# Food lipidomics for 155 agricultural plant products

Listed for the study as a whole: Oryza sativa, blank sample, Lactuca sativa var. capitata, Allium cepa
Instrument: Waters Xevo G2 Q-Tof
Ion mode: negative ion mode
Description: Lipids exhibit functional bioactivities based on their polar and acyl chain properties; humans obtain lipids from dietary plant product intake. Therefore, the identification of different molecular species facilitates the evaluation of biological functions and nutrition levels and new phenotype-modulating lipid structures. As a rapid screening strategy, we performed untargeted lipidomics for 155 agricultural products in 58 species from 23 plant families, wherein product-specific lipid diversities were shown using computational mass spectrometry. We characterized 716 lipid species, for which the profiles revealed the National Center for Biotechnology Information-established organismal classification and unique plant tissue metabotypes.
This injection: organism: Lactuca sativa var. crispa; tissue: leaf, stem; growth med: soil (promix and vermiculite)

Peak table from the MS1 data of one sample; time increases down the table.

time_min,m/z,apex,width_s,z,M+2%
6.31,142.881,2.8e2,6,-,-
6.31,820.609,2.6e2,1,-,-
6.32,841.650,6.7e2,5,-,-
6.32,931.682,3.2e2,4,1,-
6.32,137.009,2.4e2,12,-,-
6.32,938.527,2.3e2,4,-,-
6.32,890.664,1.6e2,3,-,-
6.32,158.976,6.0e2,4,-,-
6.32,888.681,3.7e2,3,-,-
6.32,966.644,3.3e2,5,-,-
6.32,691.434,3.2e2,2,-,-
6.32,1439.899,2.8e2,2,-,-
6.33,130.041,1.8e2,4,-,-
6.33,888.669,2.9e2,2,-,-
6.34,195.814,2.3e2,2,-,-
6.34,696.466,4.8e2,8,-,-
6.34,904.654,4.4e2,4,-,-
6.34,887.672,1.9e2,2,-,-
6.34,828.639,5.4e2,3,-,-
6.34,726.657,5.0e2,3,-,-
6.34,824.539,2.6e2,2,-,-
6.34,197.811,2.0e2,2,-,-
6.35,912.692,5.4e2,5,-,-
6.35,808.635,3.9e2,3,-,-
6.35,1029.766,2.5e2,2,1,-
6.35,1441.902,2.4e2,2,-,-
6.36,1055.777,5.1e2,3,-,-
6.36,937.534,4.5e2,1,-,-
6.36,322.709,3.1e2,1,-,-
6.36,869.615,2.2e2,2,-,-
6.36,716.633,2.0e2,3,-,-
6.36,148.054,2.3e2,1,-,-
6.37,576.502,3.0e2,3,-,-
6.37,144.879,2.1e2,3,-,-
6.37,906.655,1.8e2,2,-,-
6.37,124.049,1.8e2,2,-,-
6.37,452.449,3.8e2,3,-,-
6.37,134.038,1.8e2,2,-,-
6.38,911.688,6.8e2,3,-,-
6.38,1442.915,2.4e2,6,-,-
6.38,696.462,7.2e2,2,-,-
6.38,109.037,5.1e2,4,-,-
6.38,843.607,2.6e2,5,-,-
6.38,1057.792,2.3e2,4,-,-
6.38,774.676,4.8e2,5,-,-
6.38,694.460,3.9e2,4,-,-
6.38,749.655,3.3e2,1,-,-
6.38,1056.775,2.5e2,3,-,-
6.38,868.606,2.3e2,2,-,-
6.38,673.471,1.9e2,2,-,-
6.39,106.038,4.6e2,3,-,-
6.39,1068.740,4.5e2,3,-,-
6.39,322.715,1.9e2,3,-,-
6.40,144.881,2.7e2,7,-,-
6.40,868.595,2.7e2,2,-,-
6.41,728.634,5.9e2,5,-,-
6.41,755.652,4.5e2,5,-,-
6.41,1125.704,3.2e2,3,-,-
6.41,1106.697,2.6e2,4,-,-
6.41,286.755,1.6e2,3,-,-
6.41,1069.773,4.4e2,3,-,-
6.41,1073.738,4.3e2,5,1,-
6.41,931.665,2.6e2,4,-,-
6.41,790.619,2.2e2,3,-,-
6.41,791.637,1.6e2,4,-,-
6.42,195.809,4.1e2,4,-,-
6.42,937.530,2.4e2,4,-,-
6.43,180.839,6.6e2,6,-,-
6.43,939.516,2.5e2,3,-,-
6.44,739.664,6.3e2,5,-,-
6.44,696.478,4.1e2,3,-,-
6.44,852.640,3.0e2,3,-,-
6.44,729.644,2.1e2,2,-,-
6.45,694.443,3.8e2,5,-,-
6.45,1068.760,3.8e2,5,-,-
6.45,870.628,6.1e2,3,-,-
6.45,1441.919,2.4e2,6,-,-
6.46,1073.758,2.3e2,2,-,-
6.46,904.665,2.2e2,1,-,-
6.46,187.939,2.1e2,5,-,-
6.47,551.540,6.0e2,4,1,-
6.47,873.682,5.0e2,3,-,-
6.47,107.025,3.0e2,1,-,-
6.47,729.637,2.1e2,1,-,-
6.47,1094.754,2.1e2,2,-,-
6.47,766.612,2.1e2,2,-,-
6.48,696.468,5.8e2,3,-,-
6.48,110.035,2.7e2,2,-,-
6.48,764.631,1.7e2,2,-,-
6.48,672.466,4.7e2,2,1,-
6.48,197.807,3.3e2,3,-,-
6.48,1034.776,3.1e2,1,-,-
6.48,199.805,1.8e2,2,-,-
6.49,669.459,5.3e2,3,-,-
6.49,951.521,2.1e2,2,-,-
6.49,124.052,2.2e2,2,-,-
6.50,842.585,7.0e2,4,-,-
6.50,871.623,5.3e2,2,-,-
6.50,909.704,2.1e2,4,1,-
6.50,889.685,1.7e2,2,-,-
6.50,840.580,2.4e2,3,-,-
6.50,694.459,3.8e2,2,-,-
6.51,827.630,2.4e2,2,-,-
6.51,195.813,1.8e2,2,-,-
6.51,886.684,6.4e2,2,-,-
6.51,616.545,5.3e2,2,-,-
6.51,874.685,2.9e2,2,-,-
6.51,1129.754,2.2e2,2,-,-
6.51,939.522,2.0e2,2,-,-
6.52,686.624,1.7e2,2,-,-
6.52,937.525,3.7e2,2,-,-
6.52,856.688,3.6e2,1,-,-
6.52,691.435,3.4e2,4,-,-
6.52,843.587,2.6e2,8,-,-
6.52,939.540,1.9e2,2,-,-
6.53,144.883,2.5e2,2,-,-
6.53,142.881,2.2e2,2,-,-
6.53,826.553,2.1e2,2,-,-
6.53,966.659,1.8e2,2,-,-
6.53,881.694,2.6e2,2,-,-
6.53,123.058,1.7e2,2,-,-
6.53,575.503,3.1e2,1,-,-
6.53,320.720,2.2e2,2,-,-
6.54,899.697,6.8e2,5,-,-
6.54,670.449,3.1e2,2,-,-
6.54,187.939,2.7e2,2,-,-
6.54,909.713,2.2e2,2,-,-
6.54,843.615,2.2e2,2,-,-
6.54,571.508,1.6e2,2,-,-
6.55,485.285,2.1e2,5,-,-
6.55,952.520,4.8e2,1,-,-
6.55,124.048,2.8e2,2,-,-
6.55,1444.912,2.3e2,2,-,-
6.55,1032.792,5.0e2,2,-,-
6.55,195.809,3.6e2,5,-,-
6.55,199.803,2.6e2,3,-,-
6.56,534.496,2.9e2,1,-,-
6.56,870.620,4.6e2,2,-,-
6.56,1442.930,3.7e2,4,-,-
6.56,547.505,3.4e2,2,-,-
6.56,673.480,2.6e2,5,-,-
6.56,112.042,2.4e2,1,-,-
6.56,763.590,2.1e2,2,-,-
6.56,123.056,1.7e2,2,-,-
6.57,643.548,4.9e2,4,-,-
6.57,320.713,2.5e2,2,-,-
6.57,871.637,3.7e2,1,-,-
6.58,917.702,3.3e2,2,-,-
6.58,1032.773,3.3e2,2,-,-
6.58,843.587,2.3e2,1,-,-
6.58,763.602,2.1e2,2,-,-
6.58,101.935,1.6e2,2,-,-
6.58,696.480,5.9e2,3,-,-
6.58,928.698,3.3e2,2,-,-
6.58,871.617,3.2e2,2,-,-
6.58,952.523,1.9e2,5,-,-
6.58,615.533,1.8e2,2,-,-
6.59,144.881,3.1e2,3,-,-
6.59,732.651,1.6e2,3,-,-
6.59,1059.773,3.3e2,2,-,-
6.59,142.881,2.0e2,3,-,-
6.59,792.642,1.8e2,4,-,-
6.60,542.534,6.5e2,2,-,-
6.60,730.653,5.1e2,3,-,-
6.60,670.451,2.0e2,3,-,-
6.60,757.661,3.5e2,3,-,-
6.60,195.814,2.1e2,2,-,-
6.60,137.033,2.1e2,4,-,-
6.60,137.016,1.7e2,1,-,-
6.60,619.524,1.7e2,2,-,-
6.61,1057.796,6.3e2,2,-,-
6.61,731.654,1.9e2,2,-,-
6.61,917.712,1.7e2,2,-,-
6.61,669.449,6.7e2,7,-,-
6.61,1442.911,2.8e2,1,-,-
6.61,106.044,2.2e2,3,-,-
6.62,899.700,4.6e2,3,-,-
6.62,1032.796,2.2e2,2,-,-
6.62,879.669,1.9e2,1,-,-
6.62,842.596,5.9e2,2,-,-
6.62,937.532,5.0e2,6,-,-
6.62,791.402,2.7e2,2,-,-
6.62,618.555,2.2e2,2,-,-
6.63,628.559,4.9e2,2,-,-
6.63,916.684,5.2e2,4,-,-
6.63,1031.760,2.6e2,2,-,-
6.63,1058.795,4.3e2,6,-,-
6.63,124.052,2.1e2,2,-,-
6.64,694.461,4.1e2,2,-,-
6.64,673.483,3.5e2,2,-,-
6.64,904.682,2.5e2,4,-,-
6.64,756.437,1.8e2,4,-,-
6.65,1445.911,4.5e2,2,-,-
6.65,1059.797,3.5e2,1,-,-
6.65,917.701,3.3e2,3,-,-
6.65,878.689,3.1e2,2,-,-
6.65,799.680,2.6e2,2,-,-
6.65,900.691,2.1e2,4,-,-
6.65,485.290,1.8e2,4,-,-
6.65,782.693,4.0e2,2,-,-
6.65,878.669,2.7e2,3,1,-
6.65,1019.770,1.9e2,2,-,-
6.65,802.558,1.7e2,6,-,-
6.66,617.538,4.4e2,2,-,-
6.66,627.570,2.6e2,3,-,-
6.66,772.651,2.5e2,5,-,-
6.66,951.503,2.4e2,1,-,-
6.66,736.684,2.2e2,2,-,-
6.66,697.482,6.3e2,4,-,-
6.66,542.524,3.0e2,3,-,-
6.66,322.725,1.8e2,3,-,-
6.66,144.883,4.4e2,2,-,-
6.67,877.664,5.3e2,6,-,-
6.67,1008.799,4.0e2,3,-,-
6.67,142.884,2.4e2,5,-,-
6.67,928.700,1.7e2,2,-,-
6.67,158.974,6.4e2,2,-,-
6.67,180.843,3.6e2,3,-,-
6.67,774.651,1.9e2,3,-,-
6.69,1007.770,7.1e2,2,1,-
6.69,144.880,3.3e2,8,-,-
6.69,561.540,2.7e2,1,-,-
6.69,187.938,1.7e2,2,-,-
6.69,106.041,2.2e2,2,-,-
6.69,905.687,2.1e2,2,-,-
6.69,1058.803,2.1e2,2,-,-
6.69,195.811,2.0e2,3,-,-
6.69,124.053,2.0e2,1,-,-
6.70,697.470,4.5e2,3,-,-
6.70,195.814,2.9e2,3,-,-
6.70,916.698,4.5e2,5,-,-
6.70,842.579,3.3e2,1,-,-
6.70,615.533,2.3e2,2,-,-
6.70,110.047,1.8e2,1,-,-
6.71,694.446,4.7e2,3,-,-
6.71,691.431,3.5e2,7,-,-
6.71,843.602,2.3e2,4,-,-
6.71,940.561,2.0e2,1,-,-
6.72,669.458,5.4e2,2,-,-
6.72,534.504,4.9e2,3,-,-
6.72,219.843,3.0e2,1,-,-
6.72,938.538,2.9e2,4,-,-
6.72,672.467,6.7e2,5,-,-
6.72,769.429,3.1e2,4,-,-
6.72,142.882,2.5e2,5,-,-
6.72,322.712,1.7e2,3,-,-
6.72,197.807,5.5e2,2,-,-
6.73,187.943,1.7e2,2,-,-
6.73,913.720,4.0e2,2,-,-
6.73,1009.783,3.6e2,2,-,-
6.73,758.470,2.4e2,4,-,-
6.73,123.057,2.3e2,5,-,-
6.73,915.682,1.9e2,2,-,-
6.74,756.438,3.5e2,2,-,-
6.74,843.587,2.0e2,4,-,-
6.74,670.451,2.9e2,2,-,-
6.74,320.710,1.8e2,3,-,-
6.75,848.599,3.4e2,1,-,-
6.75,1441.937,2.2e2,3,-,-
6.75,320.717,1.8e2,3,-,-
6.75,899.709,2.6e2,3,-,-
6.75,928.699,2.0e2,2,-,-
6.76,937.534,3.7e2,4,-,-
6.76,696.469,5.5e2,11,-,-
6.76,158.980,3.9e2,2,-,-
6.76,939.537,2.2e2,2,-,-
6.76,793.414,2.1e2,2,-,-
6.76,139.006,1.9e2,5,-,-
6.77,142.880,3.8e2,2,-,-
6.77,694.454,4.9e2,7,-,-
6.77,137.010,2.3e2,2,-,-
6.78,199.806,2.2e2,3,-,-
6.79,871.629,4.3e2,2,-,-
6.79,542.528,1.8e2,2,-,-
6.79,136.048,1.7e2,2,-,-
6.79,107.025,1.7e2,2,-,-
6.80,937.543,5.3e2,2,-,-
6.80,914.680,4.3e2,2,-,-
6.80,534.492,4.0e2,2,-,-
6.81,505.497,5.3e2,5,-,-
6.81,144.883,4.3e2,2,-,-
6.81,142.878,1.6e2,1,-,-
6.81,669.447,5.6e2,3,1,-
6.82,697.464,4.8e2,3,-,-
6.82,699.497,2.7e2,5,-,-
6.82,1132.757,1.9e2,2,-,-
6.82,1036.787,1.7e2,1,-,-
6.83,942.713,2.5e2,7,-,-
6.83,1035.810,6.1e2,1,-,-
6.83,914.697,4.0e2,2,-,-
6.83,187.946,1.8e2,1,-,-
6.83,320.720,1.7e2,2,-,-
6.84,870.627,5.9e2,4,-,-
6.84,197.812,3.1e2,2,-,-
6.84,840.572,3.0e2,2,-,-
6.84,793.439,1.9e2,2,-,-
6.84,673.470,3.2e2,1,-,-
6.84,843.611,1.8e2,2,-,-
6.84,182.835,1.6e2,4,-,-
6.85,696.462,5.7e2,3,-,-
6.85,870.612,5.5e2,2,-,-
6.85,697.483,5.2e2,3,-,-
6.85,1447.979,4.5e2,2,-,-
6.86,1059.800,4.3e2,3,-,-
6.86,144.878,2.9e2,1,-,-
6.86,697.473,5.6e2,4,-,-
6.87,914.677,3.1e2,2,-,-
6.87,943.724,2.8e2,2,-,-
6.87,793.424,2.4e2,4,-,-
6.87,758.460,2.3e2,3,-,-
6.87,106.041,2.2e2,3,-,-
6.87,199.803,3.8e2,1,-,-
6.87,182.840,1.9e2,2,-,-
6.87,1062.791,1.8e2,3,-,-
6.87,134.038,1.8e2,2,-,-
6.87,814.557,1.8e2,2,-,-
6.87,802.569,1.6e2,2,-,-
6.88,1059.820,2.8e2,1,-,-
6.88,533.495,4.3e2,1,-,-
6.88,127.051,3.2e2,4,-,-
6.88,951.497,2.3e2,3,-,-
6.89,881.682,4.4e2,3,-,-
6.89,142.885,3.2e2,3,-,-
6.89,195.812,2.6e2,2,-,-
6.89,320.712,3.0e2,2,-,-
6.90,136.046,3.0e2,1,-,-
6.90,1468.937,1.7e2,2,-,-
6.90,868.619,2.4e2,1,-,-
6.90,908.706,2.2e2,2,-,-
6.90,937.534,5.8e2,2,-,-
6.90,144.883,4.0e2,3,-,-
6.90,1061.799,2.9e2,2,-,-
6.91,845.699,6.6e2,4,-,-
6.91,1060.814,3.2e2,3,-,-
6.91,124.054,2.0e2,1,-,-
6.92,672.470,6.2e2,6,-,-
6.92,1059.810,1.6e2,2,-,-
6.92,846.700,3.9e2,2,-,-
6.92,691.419,2.4e2,4,-,-
6.92,769.431,2.8e2,3,-,-
6.93,670.449,3.7e2,5,-,-
6.93,137.032,2.4e2,2,-,-
6.93,139.007,2.1e2,2,-,-
6.93,485.289,1.9e2,2,-,-
6.94,694.441,5.2e2,2,-,-
6.94,914.695,2.0e2,5,-,-
6.94,153.863,1.8e2,1,-,-
6.95,579.569,3.3e2,3,-,-
6.95,842.590,4.8e2,2,-,-
6.95,942.728,2.5e2,2,-,-
6.95,148.053,1.8e2,4,-,-
6.95,938.541,3.5e2,8,-,-
6.96,694.453,5.5e2,8,-,-
6.96,174.959,2.3e2,1,-,-
6.96,802.550,1.8e2,2,-,-
6.96,670.452,3.0e2,4,-,-
6.96,793.441,2.3e2,3,-,-
6.96,580.578,1.7e2,2,-,-
6.96,123.054,1.7e2,1,-,-
6.96,756.461,1.7e2,3,-,-
6.97,197.806,3.7e2,2,-,-
6.99,158.976,6.7e2,8,-,-
6.99,320.718,3.3e2,2,-,-
6.99,124.053,1.8e2,4,-,-
6.99,697.479,4.9e2,2,-,-
6.99,842.577,4.0e2,4,-,-
6.99,101.934,2.8e2,2,-,-
6.99,485.287,2.2e2,2,-,-
7.00,673.573,2.8e2,2,-,-
7.00,144.885,2.6e2,3,-,-
7.00,939.528,2.4e2,2,-,-
7.01,1443.932,6.4e2,3,-,-
7.01,871.619,4.4e2,4,-,-
7.01,791.424,2.7e2,3,-,-
7.01,158.977,6.8e2,2,-,-
7.02,153.869,1.9e2,3,-,-
7.02,937.520,3.6e2,7,-,-
7.02,1444.954,1.9e2,3,-,-
7.02,826.561,2.0e2,2,-,-
7.04,1448.976,3.6e2,3,1,-
7.04,197.805,3.0e2,2,-,-
7.04,698.487,2.3e2,2,-,-
7.04,123.059,2.1e2,5,-,-
7.04,692.437,1.8e2,3,-,-
7.04,793.607,5.2e2,3,-,-
7.04,683.603,3.2e2,1,-,-
7.04,199.805,2.1e2,2,-,-
7.04,783.588,1.9e2,3,-,-
7.05,195.808,3.0e2,5,-,-
7.05,142.877,4.4e2,1,-,-
7.05,144.882,3.5e2,1,-,-
7.05,1443.951,2.8e2,3,-,-
7.05,937.538,2.4e2,3,-,-
7.06,1467.920,2.7e2,2,-,-
7.06,791.412,2.0e2,2,-,-
7.06,561.526,3.8e2,2,-,-
7.06,673.573,2.7e2,2,-,-
7.07,871.619,4.6e2,1,-,-
7.07,1037.783,2.8e2,3,-,-
7.07,107.024,2.6e2,2,-,-
